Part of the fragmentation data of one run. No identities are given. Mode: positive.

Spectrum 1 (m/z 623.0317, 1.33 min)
269.921 (4), 287.933 (5), 289.929 (8), 331.941 (12), 333.938 (4), 351.950 (8), 353.944 (5), 393.961 (23), 395.958 (5), 413.969 (14), 415.965 (13), 455.982 (17), 457.978 (5), 475.988 (23), 477.984 (39), 540.003 (95), 541.006 (10), 558.014 (34), 559.015 (4), 623.032 (100)

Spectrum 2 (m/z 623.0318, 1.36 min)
269.923 (4), 289.927 (6), 290.913 (4), 291.925 (4), 331.942 (12), 333.938 (4), 351.949 (8), 353.945 (5), 373.955 (4), 393.962 (20), 413.969 (14), 415.964 (11), 455.981 (17), 457.977 (6), 475.989 (26), 477.985 (39), 478.985 (4), 540.003 (98), 541.005 (11), 558.014 (30), 623.031 (100)

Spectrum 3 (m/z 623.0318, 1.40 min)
287.933 (5), 289.928 (6), 291.925 (4), 331.942 (10), 349.954 (5), 351.949 (9), 353.945 (4), 393.962 (21), 395.959 (5), 413.970 (15), 415.965 (13), 455.981 (18), 457.976 (5), 475.988 (21), 477.984 (36), 478.985 (4), 493.997 (4), 540.003 (92), 541.007 (12), 558.014 (31), 623.032 (100)

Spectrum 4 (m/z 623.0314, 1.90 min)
125.960 (4), 245.918 (4), 287.935 (4), 289.928 (7), 331.942 (12), 351.949 (9), 353.944 (4), 373.953 (4), 393.963 (21), 395.956 (4), 413.970 (13), 415.965 (14), 455.982 (18), 457.977 (8), 475.988 (22), 477.986 (35), 478.982 (5), 540.003 (90), 541.005 (10), 558.015 (28), 559.019 (4), 623.032 (100)

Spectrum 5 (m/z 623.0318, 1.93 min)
269.920 (5), 287.933 (6), 289.928 (9), 290.913 (6), 291.924 (4), 331.943 (14), 333.936 (4), 351.949 (9), 352.935 (4), 353.944 (5), 393.963 (22), 413.971 (15), 415.965 (14), 455.982 (17), 457.977 (9), 475.987 (26), 477.984 (42), 478.991 (4), 540.003 (99), 541.006 (11), 558.014 (34), 559.015 (4), 623.032 (100)

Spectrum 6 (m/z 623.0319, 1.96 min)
269.921 (4), 287.932 (7), 289.927 (8), 290.912 (5), 331.942 (11), 351.949 (9), 373.954 (4), 393.962 (24), 395.958 (4), 413.971 (14), 415.965 (13), 455.982 (20), 457.980 (6), 475.988 (21), 477.985 (37), 478.980 (5), 540.003 (91), 541.007 (11), 558.015 (30), 559.018 (5), 623.032 (100)

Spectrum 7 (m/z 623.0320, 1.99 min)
269.922 (4), 287.932 (7), 289.930 (6), 290.914 (5), 291.924 (5), 329.946 (5), 331.941 (9), 351.950 (10), 373.956 (4), 393.962 (24), 395.959 (5), 413.969 (15), 415.966 (11), 455.981 (19), 457.977 (6), 475.989 (23), 477.985 (36), 478.987 (5), 540.003 (94), 541.007 (14), 558.015 (34), 559.020 (5), 623.033 (100)

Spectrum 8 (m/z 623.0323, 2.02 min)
287.933 (5), 289.930 (6), 291.926 (4), 329.946 (5), 331.943 (13), 351.949 (8), 352.935 (4), 373.955 (4), 393.962 (22), 413.968 (14), 415.965 (15), 455.983 (20), 457.978 (7), 475.988 (23), 477.984 (41), 478.986 (6), 540.003 (100), 541.005 (11), 558.014 (34), 623.032 (99)

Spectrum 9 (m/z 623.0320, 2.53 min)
125.960 (4), 274.916 (4), 287.932 (5), 289.928 (6), 290.914 (5), 311.935 (4), 329.948 (4), 331.942 (11), 333.939 (4), 351.949 (9), 353.947 (6), 393.962 (21), 395.959 (5), 413.968 (13), 415.965 (14), 455.983 (18), 457.979 (4), 475.990 (21), 477.984 (35), 540.003 (100), 541.008 (11), 558.014 (33), 623.031 (97)

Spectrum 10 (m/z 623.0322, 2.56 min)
269.922 (4), 287.935 (5), 289.928 (8), 290.913 (4), 291.924 (5), 311.938 (4), 329.946 (4), 331.941 (12), 351.951 (8), 353.943 (5), 393.961 (21), 413.968 (14), 415.966 (13), 455.981 (16), 457.977 (7), 475.988 (23), 477.985 (38), 540.003 (91), 541.004 (10), 558.013 (35), 623.032 (100)

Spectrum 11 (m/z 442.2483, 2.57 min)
104.071 (7), 124.968 (11), 128.008 (5), 184.050 (100), 185.053 (11)

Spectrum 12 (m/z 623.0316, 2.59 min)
245.920 (4), 269.922 (6), 287.934 (4), 289.928 (7), 329.947 (5), 331.944 (11), 333.939 (5), 351.949 (10), 353.943 (5), 393.962 (21), 413.968 (14), 415.965 (12), 455.980 (20), 457.978 (6), 475.989 (20), 477.985 (37), 478.987 (5), 540.003 (100), 541.007 (14), 558.013 (34), 602.019 (4), 623.032 (97)

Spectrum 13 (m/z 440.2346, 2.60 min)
96.053 (8), 104.073 (13), 105.079 (6), 124.969 (12), 184.049 (100), 257.153 (5)

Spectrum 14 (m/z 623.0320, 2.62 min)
125.961 (4), 287.933 (4), 289.928 (9), 290.915 (5), 291.925 (4), 329.946 (5), 331.942 (11), 351.950 (8), 373.954 (6), 393.963 (19), 413.969 (14), 415.964 (12), 455.981 (18), 457.978 (6), 475.990 (24), 477.983 (34), 478.986 (4), 540.003 (89), 541.008 (12), 558.016 (28), 559.018 (4), 623.032 (100)

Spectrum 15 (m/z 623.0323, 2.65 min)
125.960 (4), 287.934 (5), 289.930 (6), 290.915 (5), 311.934 (4), 329.946 (4), 331.941 (13), 351.950 (8), 353.946 (5), 391.965 (4), 393.964 (22), 395.959 (5), 413.970 (15), 415.966 (14), 455.981 (20), 457.977 (8), 475.989 (20), 477.984 (38), 478.984 (5), 540.005 (94), 541.007 (14), 558.016 (38), 559.018 (5), 623.032 (100)

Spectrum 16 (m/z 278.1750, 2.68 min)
84.043 (8), 91.018 (44), 105.036 (46), 115.022 (14), 117.038 (63), 118.041 (6), 129.039 (23), 141.041 (11), 153.043 (5), 155.059 (39), 165.044 (5), 178.054 (31), 179.061 (34), 180.064 (4), 190.054 (8), 191.062 (100), 192.068 (24), 193.077 (13), 203.063 (34), 204.071 (34), 205.079 (46), 206.084 (8), 217.081 (14), 218.089 (74), 219.092 (13), 233.114 (62), 234.117 (9), 278.175 (25)

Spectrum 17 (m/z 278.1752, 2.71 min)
84.043 (5), 91.018 (46), 105.036 (54), 115.022 (14), 117.038 (64), 118.041 (5), 129.039 (24), 141.041 (9), 153.043 (5), 155.058 (37), 156.062 (5), 178.054 (28), 179.061 (37), 180.064 (5), 190.054 (7), 191.063 (100), 192.069 (27), 193.078 (15), 203.064 (37), 204.071 (36), 205.079 (55), 206.083 (7), 217.080 (14), 218.088 (68), 219.092 (11), 233.114 (60), 234.117 (10), 278.175 (24)

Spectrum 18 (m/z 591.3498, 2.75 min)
233.113 (11), 278.175 (100), 279.178 (20)

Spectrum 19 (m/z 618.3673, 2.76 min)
233.112 (10), 278.175 (100), 279.178 (23), 331.941 (6), 351.952 (5), 393.961 (10), 413.971 (8), 415.964 (9), 455.983 (7), 475.988 (12), 477.984 (23), 540.003 (54), 558.014 (15)

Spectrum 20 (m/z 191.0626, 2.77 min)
91.016 (7), 115.022 (7), 131.057 (5), 152.035 (8), 165.044 (42), 166.049 (5), 176.037 (5), 178.058 (7), 189.048 (57), 191.062 (100)

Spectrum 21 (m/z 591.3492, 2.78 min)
233.114 (12), 278.175 (100), 279.179 (22)

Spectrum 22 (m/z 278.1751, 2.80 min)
84.043 (6), 91.018 (50), 105.036 (54), 115.021 (17), 117.038 (70), 118.041 (8), 128.031 (6), 129.039 (22), 141.041 (8), 142.047 (7), 155.058 (48), 178.054 (33), 179.060 (43), 189.045 (6), 191.063 (100), 192.069 (36), 193.077 (19), 203.065 (40), 204.071 (35), 205.080 (65), 206.082 (12), 207.094 (7), 217.080 (13), 218.089 (69), 219.092 (14), 233.114 (67), 234.117 (10), 278.174 (23)

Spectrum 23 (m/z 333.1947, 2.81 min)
83.048 (7), 95.014 (6), 103.018 (7), 105.034 (6), 107.049 (8), 109.068 (100), 119.029 (5), 131.055 (11), 135.052 (29), 155.058 (7), 163.047 (16)

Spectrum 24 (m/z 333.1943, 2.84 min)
107.052 (11), 109.068 (100), 110.071 (9), 117.038 (7), 133.037 (5), 133.074 (4), 135.051 (26), 136.054 (8), 163.049 (27)

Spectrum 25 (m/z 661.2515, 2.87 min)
559.217 (26), 560.221 (16), 561.217 (6), 587.215 (10), 588.212 (6), 619.241 (100), 620.243 (55), 621.240 (28), 622.240 (5), 661.252 (27)

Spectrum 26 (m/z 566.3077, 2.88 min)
104.073 (29), 121.070 (4), 124.970 (4), 184.050 (100), 185.056 (6), 566.302 (24)

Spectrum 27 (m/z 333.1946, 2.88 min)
79.016 (5), 91.020 (5), 105.036 (10), 107.051 (15), 109.067 (100), 110.071 (10), 117.042 (7), 127.081 (8), 135.050 (61), 136.054 (6), 137.065 (5), 159.062 (5), 163.050 (17), 179.082 (5), 231.123 (4)

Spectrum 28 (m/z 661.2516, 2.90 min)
559.219 (21), 560.227 (10), 561.219 (5), 587.211 (11), 588.206 (5), 619.240 (100), 620.243 (59), 621.239 (14), 622.250 (7), 659.235 (6), 661.253 (28)

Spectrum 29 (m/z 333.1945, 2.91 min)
91.019 (7), 107.052 (9), 109.068 (100), 110.071 (10), 117.038 (6), 135.051 (50), 136.053 (7), 137.066 (5), 163.049 (16)

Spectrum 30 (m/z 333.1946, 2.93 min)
81.030 (7), 85.064 (4), 107.052 (19), 109.068 (100), 110.073 (8), 117.037 (7), 133.071 (7), 135.051 (51), 136.053 (5), 137.067 (12), 149.035 (4), 163.050 (20), 179.079 (5), 180.078 (4), 315.183 (4)

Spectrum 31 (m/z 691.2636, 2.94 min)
184.049 (12), 373.189 (3), 457.163 (4), 512.164 (3), 513.177 (13), 515.164 (3), 521.448 (3), 526.181 (3), 533.178 (3), 540.199 (4), 555.185 (5), 568.193 (3), 572.208 (3), 573.199 (4), 600.216 (7), 601.237 (6), 614.241 (3), 615.244 (5), 659.239 (13), 660.246 (20), 661.245 (19), 662.236 (6), 663.251 (3), 670.301 (4), 673.250 (14), 674.256 (12), 675.255 (4), 691.263 (100)

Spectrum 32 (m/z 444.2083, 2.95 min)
67.013 (7), 79.015 (7), 81.031 (14), 91.018 (31), 95.012 (5), 95.049 (11), 105.035 (17), 107.051 (18), 119.051 (13), 121.069 (12), 128.008 (5), 131.058 (10), 133.071 (12), 134.076 (6), 135.085 (11), 147.089 (6), 213.145 (11), 223.058 (5), 230.074 (6), 255.107 (6), 275.199 (5), 303.033 (5), 305.199 (100), 306.200 (14)

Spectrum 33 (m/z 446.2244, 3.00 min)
67.014 (4), 79.015 (7), 91.018 (15), 93.033 (7), 95.013 (5), 105.036 (21), 107.052 (5), 119.053 (14), 120.057 (5), 121.070 (4), 129.042 (6), 131.055 (8), 133.070 (23), 134.076 (4), 135.086 (11), 145.072 (8), 149.067 (6), 171.091 (7), 173.110 (5), 184.048 (5), 216.045 (7), 274.201 (22), 305.198 (100), 306.199 (27)

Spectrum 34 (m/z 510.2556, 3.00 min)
86.059 (13), 104.072 (42), 105.035 (5), 105.075 (11), 127.002 (9), 143.056 (6), 145.072 (6), 146.954 (47), 184.051 (60), 185.049 (5), 197.056 (8), 223.069 (6), 305.197 (13), 306.200 (5), 328.183 (6), 405.163 (5), 410.162 (9), 438.154 (8), 451.181 (100), 452.179 (30), 452.221 (6), 508.209 (6), 510.258 (7)

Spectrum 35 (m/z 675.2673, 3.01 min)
97.030 (5), 109.067 (8), 145.074 (5), 149.105 (5), 184.049 (19), 190.109 (5), 325.104 (7), 347.118 (5), 365.095 (5), 389.220 (5), 508.203 (13), 510.266 (11), 524.246 (5), 557.204 (5), 617.214 (9), 643.243 (20), 644.254 (22), 645.249 (20), 646.254 (6), 654.292 (5), 657.253 (12), 658.263 (16), 659.257 (6), 671.330 (10), 672.328 (92), 673.331 (45), 675.269 (100)

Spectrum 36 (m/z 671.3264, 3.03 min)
86.060 (3), 109.069 (2), 161.071 (2), 184.047 (2), 216.056 (2), 259.048 (2), 363.152 (2), 413.091 (2), 421.121 (2), 432.178 (2), 509.270 (14), 510.278 (5), 511.282 (2), 545.205 (2), 562.257 (2), 622.279 (2), 639.250 (2), 644.244 (4), 657.255 (3), 669.303 (3), 671.326 (100)

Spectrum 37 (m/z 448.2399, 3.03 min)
79.018 (5), 81.031 (14), 93.034 (10), 95.048 (4), 107.051 (8), 109.067 (5), 121.068 (9), 123.049 (5), 131.053 (5), 133.075 (4), 135.087 (18), 137.066 (6), 145.074 (10), 149.069 (4), 150.107 (5), 184.049 (9), 215.156 (8), 223.048 (4), 276.217 (9), 305.196 (9), 307.213 (100), 308.216 (17)

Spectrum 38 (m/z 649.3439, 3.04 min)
84.991 (6), 91.003 (5), 93.033 (6), 96.994 (6), 109.068 (6), 121.070 (13), 123.085 (8), 127.008 (6), 133.070 (9), 135.088 (28), 145.021 (12), 145.073 (8), 147.087 (13), 149.105 (37), 151.086 (7), 159.091 (8), 163.035 (14), 173.107 (10), 177.101 (7), 184.052 (7), 191.157 (5), 205.174 (10), 215.159 (66), 216.162 (18), 233.172 (100), 234.175 (14), 307.213 (13), 325.225 (25)

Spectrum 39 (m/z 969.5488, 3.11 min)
119.054 (5), 121.070 (9), 131.055 (10), 133.071 (29), 135.087 (13), 145.073 (8), 147.089 (25), 148.092 (5), 149.068 (7), 157.074 (5), 163.034 (4), 171.093 (8), 189.104 (5), 189.141 (4), 203.122 (5), 203.158 (16), 213.143 (73), 214.147 (13), 231.155 (100), 232.159 (19), 249.167 (4), 305.198 (11), 323.209 (79), 324.214 (16), 467.258 (8)

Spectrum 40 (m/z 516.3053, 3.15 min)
86.059 (6), 104.073 (22), 124.969 (11), 184.050 (100), 185.053 (6), 516.306 (8)

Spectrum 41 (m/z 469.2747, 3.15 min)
79.016 (22), 81.032 (22), 84.991 (45), 91.003 (31), 91.017 (30), 93.034 (71), 95.051 (37), 96.993 (67), 100.989 (22), 105.036 (20), 107.052 (43), 109.068 (25), 119.054 (20), 121.070 (34), 127.009 (48), 131.055 (31), 133.072 (33), 135.087 (80), 145.021 (18), 145.073 (25), 147.089 (31), 149.105 (37), 159.090 (26), 173.108 (23), 184.050 (100), 215.159 (49), 307.213 (87), 308.217 (24)

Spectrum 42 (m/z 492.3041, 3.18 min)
86.059 (7), 104.073 (23), 124.969 (11), 184.050 (100), 185.053 (6), 492.304 (7)

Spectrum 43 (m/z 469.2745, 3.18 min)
79.015 (16), 81.031 (18), 84.991 (30), 91.003 (22), 91.017 (27), 93.034 (28), 95.051 (19), 96.994 (35), 100.989 (17), 104.072 (29), 107.051 (24), 108.995 (16), 109.068 (10), 119.054 (14), 121.068 (13), 124.968 (11), 127.008 (40), 131.055 (24), 133.072 (21), 135.087 (58), 145.073 (15), 147.089 (12), 149.104 (20), 159.090 (22), 173.108 (14), 184.049 (100), 215.159 (16), 307.214 (47)

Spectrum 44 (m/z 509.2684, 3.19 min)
124.968 (2), 184.050 (31), 185.053 (4), 509.269 (100)

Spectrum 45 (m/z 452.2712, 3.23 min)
121.070 (5), 280.249 (12), 311.245 (100), 312.250 (19)

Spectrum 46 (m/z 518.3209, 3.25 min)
86.059 (8), 104.073 (25), 124.969 (8), 146.954 (4), 184.050 (100), 185.053 (6), 311.245 (5), 457.227 (20), 458.230 (6), 518.321 (6)

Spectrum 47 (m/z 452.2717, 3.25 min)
121.069 (4), 135.087 (4), 154.983 (5), 280.248 (17), 281.253 (5), 311.245 (100), 312.249 (27)

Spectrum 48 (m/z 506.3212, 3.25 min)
95.051 (6), 104.073 (38), 105.076 (4), 121.071 (5), 124.968 (10), 127.002 (4), 128.010 (8), 135.088 (9), 137.105 (7), 147.089 (4), 184.050 (100), 213.050 (7), 217.173 (18), 218.180 (6), 235.188 (19), 236.191 (7), 240.083 (4), 258.093 (4), 309.229 (20), 457.232 (5), 476.309 (10), 506.324 (8)

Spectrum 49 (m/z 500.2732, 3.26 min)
86.059 (8), 93.033 (4), 104.072 (20), 105.036 (4), 105.076 (9), 117.036 (4), 119.057 (8), 124.968 (11), 184.050 (100), 185.054 (26), 186.056 (39), 187.062 (6), 194.982 (5), 293.186 (8), 307.213 (4), 311.193 (5), 361.265 (10), 362.268 (9), 494.324 (4), 497.331 (7), 498.390 (6)

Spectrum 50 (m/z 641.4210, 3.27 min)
119.054 (22), 121.070 (27), 133.071 (24), 143.057 (21), 145.073 (25), 149.068 (28), 151.048 (21), 157.075 (41), 159.091 (31), 165.065 (51), 169.076 (18), 171.092 (31), 183.093 (26), 185.109 (21), 195.094 (19), 197.110 (27), 199.126 (17), 203.121 (51), 207.116 (22), 209.111 (23), 211.127 (17), 215.123 (43), 221.133 (69), 223.129 (26), 263.162 (17), 549.356 (100), 550.359 (34), 641.422 (96)

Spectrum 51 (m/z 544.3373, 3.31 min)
86.060 (4), 104.073 (23), 124.969 (9), 184.050 (100), 185.054 (8), 483.244 (11), 544.337 (10)

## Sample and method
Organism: Pseudo-nitzschia multistriata
MS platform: impact HD
Material: cells (endometabolome)
Data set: Pseudo-nitzschia multistriata
Repository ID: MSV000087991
